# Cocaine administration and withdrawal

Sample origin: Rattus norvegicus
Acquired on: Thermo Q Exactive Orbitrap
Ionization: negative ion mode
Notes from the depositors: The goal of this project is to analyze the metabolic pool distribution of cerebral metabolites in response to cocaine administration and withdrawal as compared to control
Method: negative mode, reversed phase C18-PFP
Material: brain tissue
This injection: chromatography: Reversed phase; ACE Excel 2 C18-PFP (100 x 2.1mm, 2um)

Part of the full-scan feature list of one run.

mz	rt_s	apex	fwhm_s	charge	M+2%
585.8	40	1.5e4	4	-	-
785.0	40	1.5e4	4	-	-
447.8	40	1.4e4	4	-	-
466.1	40	1.2e4	4	-	-
263.0	41	3.8e4	3	-	-
420.0	41	3.2e4	3	-	-
915.6	41	3.2e4	3	-	-
415.9	41	3.1e4	3	-	-
116.1	41	3.0e4	3	-	-
302.0	41	2.6e4	5	-	-
986.8	41	2.6e4	2	-	-
929.8	41	2.6e4	3	-	-
418.9	41	2.5e4	3	-	-
443.0	41	2.5e4	4	-	-
310.0	41	2.5e4	4	-	-
486.9	41	2.5e4	4	-	-
698.8	41	2.4e4	2	-	-
203.0	41	2.4e4	2	-	-
485.8	41	2.4e4	3	-	-
586.9	41	2.4e4	3	-	-
852.0	41	2.3e4	2	-	-
439.0	41	2.3e4	4	-	-
872.5	41	2.2e4	3	-	-
902.7	41	2.1e4	4	-	-
542.8	41	2.0e4	4	-	-
379.9	41	2.0e4	4	-	-
288.0	41	2.0e4	5	-	-
390.1	41	2.0e4	3	-	-
588.7	41	2.0e4	3	-	-
556.9	41	1.9e4	3	-	-
533.1	41	1.9e4	3	-	-
226.0	41	1.9e4	4	-	-
408.8	41	1.9e4	4	-	-
990.3	41	1.8e4	2	-	-
422.9	41	1.8e4	4	-	-
490.0	41	1.8e4	4	-	-
626.0	41	1.5e4	3	-	-
370.0	41	1.5e4	3	-	-
213.0	41	1.3e4	5	-	-
163.0	41	1.2e4	5	-	-
